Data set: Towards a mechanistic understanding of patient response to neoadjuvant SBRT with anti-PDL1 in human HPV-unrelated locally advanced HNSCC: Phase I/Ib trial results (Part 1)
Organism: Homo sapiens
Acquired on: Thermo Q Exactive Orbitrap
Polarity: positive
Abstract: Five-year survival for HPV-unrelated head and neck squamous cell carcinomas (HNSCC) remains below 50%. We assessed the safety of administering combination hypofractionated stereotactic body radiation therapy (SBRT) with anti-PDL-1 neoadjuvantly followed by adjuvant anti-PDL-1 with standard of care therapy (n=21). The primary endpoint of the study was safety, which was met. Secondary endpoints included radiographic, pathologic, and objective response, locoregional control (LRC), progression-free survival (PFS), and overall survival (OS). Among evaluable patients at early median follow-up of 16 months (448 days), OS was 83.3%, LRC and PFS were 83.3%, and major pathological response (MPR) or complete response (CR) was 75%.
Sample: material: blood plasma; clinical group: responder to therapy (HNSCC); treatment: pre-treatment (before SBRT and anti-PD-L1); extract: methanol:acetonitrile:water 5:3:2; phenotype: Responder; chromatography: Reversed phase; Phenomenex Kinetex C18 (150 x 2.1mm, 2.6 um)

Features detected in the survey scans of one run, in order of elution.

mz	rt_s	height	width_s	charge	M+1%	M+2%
116.972	2	2.5e4	4	-	-	-
150.077	3	2.3e4	2	-	-	-
201.148	4	2.8e4	5	-	-	-
120.081	4	2.6e4	3	-	-	-
172.206	4	3.6e4	30	-	-	-
208.097	4	2.4e4	5	-	-	-
151.087	4	2.2e4	2	-	-	-
129.102	5	2.5e4	4	-	-	-
165.055	5	2.3e4	4	-	-	-
113.108	5	2.8e4	22	-	-	-
69.071	5	2.5e4	12	-	-	-
103.087	6	3.1e4	11	-	-	-
179.107	6	3.0e4	4	-	-	-
190.979	6	3.0e4	5	-	-	-
227.022	6	2.8e4	10	-	-	-
107.086	6	2.6e4	17	-	-	-
139.039	6	2.2e4	2	-	-	-
253.216	7	2.8e4	6	-	-	-
158.986	7	2.5e4	4	-	-	-
447.099	7	2.4e4	5	-	-	-
193.989	7	2.2e4	3	-	-	-
197.117	7	2.9e4	4	-	-	-
155.994	7	2.4e4	7	-	-	-
129.979	8	2.9e4	6	-	-	-
112.062	8	2.8e4	11	-	-	-
97.515	8	2.7e4	8	-	-	-
100.012	8	2.6e4	6	-	-	-
141.051	8	2.5e4	4	-	-	-
182.117	8	2.4e4	4	-	-	-
150.077	9	2.8e4	5	-	-	-
88.113	9	2.6e4	10	-	-	-
230.982	9	2.4e4	3	-	-	-
106.050	9	2.2e4	4	-	-	-
331.284	9	2.4e4	4	-	-	-
164.920	9	2.3e4	7	-	-	-
263.149	9	2.3e4	5	-	-	-
90.977	10	2.3e4	4	-	-	-
357.066	11	2.7e4	12	-	-	-
165.055	11	2.7e4	4	-	-	-
169.046	11	2.5e4	3	-	-	-
151.087	11	2.4e4	8	-	-	-
157.050	11	2.3e4	6	-	-	-
595.135	11	2.3e4	3	-	-	-
95.050	11	2.3e4	5	-	-	-
190.107	12	2.9e4	11	-	-	-
172.170	12	2.5e4	8	-	-	-
139.039	12	2.0e4	7	-	-	-
204.123	12	2.5e4	18	-	-	-
120.081	12	2.5e4	3	-	-	-
125.023	12	2.5e4	5	-	-	-
241.179	12	2.5e4	2	-	-	-
146.030	12	2.3e4	3	-	-	-
133.101	13	2.4e4	5	-	-	-
76.077	13	2.3e4	2	-	-	-
237.221	14	2.2e4	4	-	-	-
156.966	14	3.4e4	20	-	-	-
193.122	14	3.1e4	10	-	-	-
97.515	14	3.1e4	14	-	-	-
182.118	14	2.5e4	9	-	-	-
167.977	14	2.2e4	2	-	-	-
181.988	15	2.9e4	13	-	-	-
168.055	16	2.3e4	5	-	-	-
99.014	16	2.5e4	10	-	-	-
121.040	16	2.3e4	5	-	-	-
359.028	16	2.3e4	7	-	-	-
85.048	16	2.1e4	5	-	-	-
253.216	17	2.3e4	3	-	-	-
83.537	17	2.2e4	5	-	-	-
224.128	17	2.1e4	4	-	-	-
125.024	18	3.1e4	4	-	-	-
152.082	18	2.9e4	10	-	-	-
111.064	18	2.2e4	5	-	-	-
179.107	19	2.7e4	13	-	-	-
141.051	19	2.6e4	8	-	-	-
686.178	19	1.8e4	2	-	-	-
203.052	20	3.2e4	25	-	-	-
269.247	20	3.2e4	13	-	-	-
106.050	20	3.1e4	8	-	-	-
301.141	20	3.1e4	3	-	-	-
150.055	20	2.8e4	14	-	-	-
116.972	20	2.5e4	13	-	-	-
133.101	20	2.4e4	6	-	-	-
204.967	20	2.8e4	22	-	-	-
152.107	20	2.1e4	3	-	-	-
118.065	21	2.9e4	19	-	-	-
594.158	21	2.9e4	4	-	-	-
164.920	21	2.7e4	5	-	-	-
241.179	21	3.2e4	15	-	-	-
169.046	21	2.5e4	4	-	-	-
129.055	22	1.8e5	2	-	-	-
143.082	22	2.6e4	3	-	-	-
436.166	22	2.5e4	13	-	-	-
230.982	22	2.9e4	19	-	-	-
359.028	22	2.7e4	6	-	-	-
762.179	22	2.7e4	3	-	-	-
263.149	22	2.3e4	8	-	-	-
125.024	23	2.4e4	3	-	-	-
119.086	23	2.3e4	5	-	-	-
100.510	23	2.8e4	12	-	-	-
611.187	23	3.1e4	10	-	-	-
75.045	23	3.0e4	3	-	-	-
215.164	23	2.8e4	8	-	-	-
146.030	23	2.6e4	4	-	-	-
168.055	23	2.6e4	6	-	-	-
429.088	23	2.3e4	2	-	-	-
120.081	24	2.6e4	10	-	-	-
129.055	24	1.8e5	2	-	-	-
197.117	24	3.4e4	21	-	-	-
201.148	24	2.8e4	21	-	-	-
107.086	24	2.7e4	10	-	-	-
227.022	24	2.6e4	9	-	-	-
214.107	24	2.4e4	2	-	-	-
129.091	25	3.0e4	23	-	-	-
269.247	25	2.8e4	8	-	-	-
179.107	25	2.8e4	9	-	-	-
667.176	25	2.7e4	12	-	-	-
112.062	25	2.6e4	14	-	-	-
95.050	25	2.4e4	2	-	-	-
172.170	25	2.7e4	12	-	-	-
730.244	25	2.2e4	3	-	-	-
69.071	26	2.7e4	11	-	-	-
117.074	27	2.8e4	7	-	-	-
539.145	27	2.7e4	17	-	-	-
186.112	27	2.5e4	7	-	-	-
300.289	27	2.4e4	4	-	-	-
163.075	27	2.3e4	4	-	-	-
129.055	27	1.9e5	4	-	-	-
221.117	27	3.4e4	28	-	-	-
297.242	27	3.1e4	17	-	-	-
179.092	27	3.1e4	11	-	-	-
594.158	27	2.8e4	9	-	-	-
193.122	27	2.8e4	12	-	-	-
371.020	27	2.7e4	7	-	-	-
762.178	27	2.7e4	5	-	-	-
118.058	27	2.4e4	9	-	-	-
165.127	27	2.4e4	8	-	-	-
447.099	27	2.2e4	5	-	-	-
253.216	27	2.8e4	13	-	-	-
595.135	27	2.6e4	9	-	-	-
141.051	27	2.3e4	2	-	-	-
113.096	28	3.2e4	22	-	-	-
125.043	28	2.9e4	7	-	-	-
263.149	28	2.6e4	6	-	-	-
204.123	28	2.3e4	5	-	-	-
174.991	28	2.2e4	3	-	-	-
237.221	28	2.8e4	9	-	-	-
133.101	28	2.8e4	9	-	-	-
269.107	28	2.6e4	3	-	-	-
116.972	28	2.5e4	9	-	-	-
120.066	29	2.9e4	17	-	-	-
168.055	29	2.4e4	4	-	-	-
211.133	29	2.4e4	11	-	-	-
119.086	29	2.1e4	4	-	-	-
100.012	29	2.3e4	4	-	-	-
113.108	30	2.6e4	3	-	-	-
103.087	30	2.6e4	10	-	-	-
88.113	30	2.4e4	3	-	-	-
205.029	30	2.3e4	3	-	-	-
94.066	30	2.2e4	4	-	-	-
166.943	30	2.6e4	7	-	-	-
117.960	30	2.1e4	4	-	-	-
100.510	31	2.9e4	4	-	-	-
121.040	31	2.8e4	6	-	-	-
130.159	31	2.5e4	13	-	-	-
190.979	31	2.2e4	3	-	-	-
127.058	31	2.6e4	3	-	-	-
258.944	33	3.3e5	2	-	-	-
156.984	33	2.8e5	2	-	-	-
193.002	33	2.5e5	3	-	-	-
211.039	33	2.4e5	3	-	-	-
177.007	33	2.3e5	2	-	-	-
186.018	33	2.3e5	3	-	-	-
286.942	33	2.1e5	2	-	-	-
340.997	33	2.0e5	2	-	-	-
317.981	33	1.9e5	1	-	-	-
245.915	33	1.8e5	2	-	-	-
388.901	33	1.7e5	2	-	-	-
144.992	33	1.6e5	2	-	-	-
155.013	33	1.6e5	3	-	-	-
133.968	33	1.3e5	2	-	-	-
325.019	33	1.2e5	2	-	-	-
163.003	33	1.2e5	2	-	-	-
115.958	33	1.2e5	2	-	-	-
288.051	33	1.1e5	2	-	-	-
182.033	33	1.1e5	2	-	-	-
177.024	33	9.9e4	2	-	-	-
247.012	33	7.3e4	2	-	-	-
198.011	33	7.1e4	2	-	-	-
158.981	33	6.2e4	2	-	-	-
115.029	33	3.1e5	3	-	-	-
369.924	33	2.8e5	3	-	-	-
126.537	33	2.8e5	4	-	-	-
168.513	33	2.5e5	2	-	-	-
170.012	33	1.9e5	3	-	-	-
240.967	33	1.8e5	5	-	-	-
140.002	33	1.8e5	3	-	-	-
263.926	33	1.6e5	2	-	-	-
372.924	33	1.5e5	2	-	-	-
282.990	33	1.3e5	2	-	-	-
413.950	33	1.3e5	2	-	-	-
